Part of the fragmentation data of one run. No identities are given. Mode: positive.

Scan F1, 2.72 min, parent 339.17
114.091	71
234.128	75
235.135	27
236.143	66
263.154	56
294.148	100
295.153	20
296.128	20
322.167	45
339.170	49

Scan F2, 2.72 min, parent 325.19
293.164	100
294.168	13
325.190	10

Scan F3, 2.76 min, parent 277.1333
61.011	1
65.923	1
65.926	1
95.086	1
114.091	1
197.890	1
216.977	1
262.109	13
263.112	1
277.133	100

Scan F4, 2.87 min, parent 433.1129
105.034	100
114.091	19
191.034	26
195.029	27
197.044	21
205.049	18
219.064	17
233.044	53
245.044	18
263.054	23

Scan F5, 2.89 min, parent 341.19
58.066	5
71.073	10
79.021	4
95.073	13
114.091	27
209.164	3
229.109	6
264.161	9
309.159	100
310.162	13

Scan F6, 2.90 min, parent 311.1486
69.034	13
79.055	29
81.034	13
85.029	12
93.070	72
109.029	9
121.101	34
131.086	9
149.096	100
159.080	9

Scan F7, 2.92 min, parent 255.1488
72.081	4
93.057	7
109.052	2
185.107	3
212.094	15
213.102	100
214.105	11
239.117	10
240.120	3
255.148	2

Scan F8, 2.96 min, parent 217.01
61.011	12
105.070	5
133.101	3
139.000	7
147.080	3
157.011	100
157.101	3
161.096	7
174.985	5
217.014	4

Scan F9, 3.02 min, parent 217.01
61.011	14
79.022	3
105.070	4
139.000	7
157.011	100
159.117	3
161.096	7
174.985	5
199.148	3
217.014	4

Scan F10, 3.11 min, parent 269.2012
211.123	12
226.146	100
227.150	11
253.170	3

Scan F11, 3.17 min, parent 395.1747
57.070	2
96.081	3
98.097	100
99.100	4
182.154	14
311.117	50
312.120	5

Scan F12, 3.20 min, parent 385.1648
295.098	3
309.112	3
310.119	100
311.123	14
339.124	5
354.145	35
355.152	5

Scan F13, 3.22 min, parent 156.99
74.938	10
78.997	16
92.948	3
97.008	30
106.992	87
115.964	38
116.005	4
125.002	100
126.955	4
133.975	6

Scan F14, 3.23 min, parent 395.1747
96.081	2
98.097	100
99.100	4
182.154	16
294.090	2
311.117	48
312.119	6
395.174	2

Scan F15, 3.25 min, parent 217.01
61.011	15
105.070	5
139.000	6
157.011	100
157.101	4
159.117	5
161.095	9
174.984	4
199.148	5
217.014	4

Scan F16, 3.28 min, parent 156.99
53.940	3
74.938	12
78.997	16
92.948	3
97.008	29
106.992	90
115.964	37
125.002	100
126.955	6
133.974	6

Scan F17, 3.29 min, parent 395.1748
96.081	3
98.097	100
99.100	5
182.154	15
311.116	48
312.120	5
395.175	3

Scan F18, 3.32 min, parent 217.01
61.011	15
105.070	4
119.086	3
139.000	9
143.085	3
157.011	100
157.101	4
161.096	8
174.985	5
199.148	3

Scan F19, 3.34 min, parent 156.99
74.938	12
78.997	16
92.948	4
97.008	30
106.992	93
115.964	42
116.005	4
125.002	100
126.955	5
133.975	8

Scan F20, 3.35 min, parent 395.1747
57.070	2
96.081	2
98.097	100
99.100	5
182.154	19
311.117	55
312.121	6
395.173	3

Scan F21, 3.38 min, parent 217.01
61.011	13
105.070	6
119.086	5
133.065	4
139.000	5
157.011	100
159.116	3
161.096	8
174.985	4
199.148	4

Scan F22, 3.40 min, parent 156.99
74.938	11
78.997	16
92.948	3
97.008	30
106.992	88
115.964	38
116.005	4
125.002	100
126.955	5
133.974	7

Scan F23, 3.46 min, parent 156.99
74.938	12
78.997	16
92.948	4
97.008	31
106.992	89
115.964	42
116.005	3
125.002	100
126.955	4
133.974	7

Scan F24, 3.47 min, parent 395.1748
65.906	3
96.081	3
98.097	100
99.100	4
182.153	13
311.117	47
312.118	4

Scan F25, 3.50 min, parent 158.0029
55.935	30
78.997	21
97.008	24
106.992	100
115.964	13
117.960	9
125.002	83
128.951	41
135.945	20
146.961	9

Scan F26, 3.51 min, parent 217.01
61.011	15
79.022	4
105.070	5
133.065	4
139.000	8
157.011	100
157.101	3
161.096	9
174.985	5
199.148	4

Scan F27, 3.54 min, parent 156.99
53.940	3
74.938	13
78.997	16
92.948	4
97.008	28
106.992	90
115.964	44
125.002	100
126.955	5
133.974	8

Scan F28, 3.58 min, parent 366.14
55.935	3
128.963	3
159.041	100
160.044	4
227.036	3
245.047	39
246.048	3
337.195	8
338.197	3
351.121	9

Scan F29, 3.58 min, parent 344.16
106.042	16
123.044	25
137.060	51
138.067	83
189.091	15
285.039	14
313.034	100
315.013	11
329.028	15
330.036	92

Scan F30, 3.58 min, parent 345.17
106.041	7
123.044	10
137.060	21
138.068	31
285.040	11
313.034	100
314.038	18
315.013	12
330.036	95
331.039	14

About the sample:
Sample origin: Euphorbiaceae
Mass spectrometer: Q-Exactive Plus
Preparation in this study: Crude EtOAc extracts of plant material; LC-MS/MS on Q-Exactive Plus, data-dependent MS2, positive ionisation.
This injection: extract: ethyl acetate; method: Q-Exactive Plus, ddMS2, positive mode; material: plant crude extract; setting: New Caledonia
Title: New Caledonian Euphorbiaceae part2
